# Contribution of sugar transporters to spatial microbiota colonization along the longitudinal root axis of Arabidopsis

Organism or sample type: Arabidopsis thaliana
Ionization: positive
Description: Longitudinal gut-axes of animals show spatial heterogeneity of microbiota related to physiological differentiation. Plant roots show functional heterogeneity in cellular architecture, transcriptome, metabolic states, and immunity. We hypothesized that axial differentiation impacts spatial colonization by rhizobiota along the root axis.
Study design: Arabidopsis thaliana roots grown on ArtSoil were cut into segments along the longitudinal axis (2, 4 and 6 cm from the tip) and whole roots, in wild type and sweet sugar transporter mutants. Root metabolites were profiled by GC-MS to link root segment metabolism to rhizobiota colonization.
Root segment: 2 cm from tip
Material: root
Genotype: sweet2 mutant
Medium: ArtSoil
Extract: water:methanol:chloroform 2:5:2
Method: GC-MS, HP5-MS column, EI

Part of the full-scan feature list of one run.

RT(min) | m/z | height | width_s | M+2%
7.44 | 217.0 | 2.3e3 | 1 | -
7.44 | 179.0 | 2.3e3 | 3 | -
7.44 | 188.1 | 7.8e3 | 1 | 13
7.44 | 216.1 | 7.4e3 | 1 | -
7.44 | 114.0 | 3.8e3 | 1 | -
7.44 | 231.1 | 1.7e3 | 1 | -
7.45 | 116.0 | 2.0e3 | 2 | -
7.45 | 146.1 | 4.8e3 | 2 | -
7.45 | 102.0 | 2.5e3 | 2 | -
7.46 | 129.0 | 4.0e3 | 1 | -
7.46 | 242.0 | 2.3e3 | 1 | -
7.47 | 165.0 | 7.9e3 | 1 | 14
7.47 | 106.0 | 4.0e3 | 2 | -
7.47 | 195.1 | 3.1e3 | 1 | 11
7.47 | 178.0 | 1.8e3 | 2 | -
7.47 | 82.5 | 1.6e3 | 2 | -
7.51 | 89.0 | 3.5e3 | 2 | -
7.52 | 70.1 | 1.4e4 | 2 | -
7.52 | 189.0 | 3.5e3 | 2 | -
7.52 | 191.0 | 7.7e3 | 2 | -
7.52 | 117.0 | 4.5e3 | 3 | -
7.52 | 103.0 | 4.0e3 | 3 | -
7.52 | 192.9 | 3.9e3 | 1 | -
7.52 | 176.9 | 2.1e3 | 2 | -
7.52 | 118.9 | 2.0e3 | 2 | -
7.52 | 178.9 | 1.8e3 | 2 | -
7.52 | 249.0 | 1.5e4 | 1 | -
7.52 | 251.0 | 6.6e3 | 1 | 20
7.52 | 205.0 | 4.1e3 | 1 | -
7.52 | 353.1 | 3.2e3 | 2 | -
7.52 | 285.0 | 3.0e3 | 2 | -
7.52 | 373.1 | 2.4e3 | 1 | -
7.52 | 279.0 | 2.1e3 | 1 | -
7.52 | 170.0 | 2.1e3 | 2 | -
7.52 | 187.1 | 4.5e3 | 1 | -
7.52 | 188.0 | 3.6e3 | 1 | -
7.54 | 355.0 | 4.6e3 | 2 | -
7.54 | 356.0 | 2.2e3 | 2 | -
7.55 | 82.0 | 2.6e3 | 2 | -
7.55 | 109.1 | 4.0e3 | 1 | -
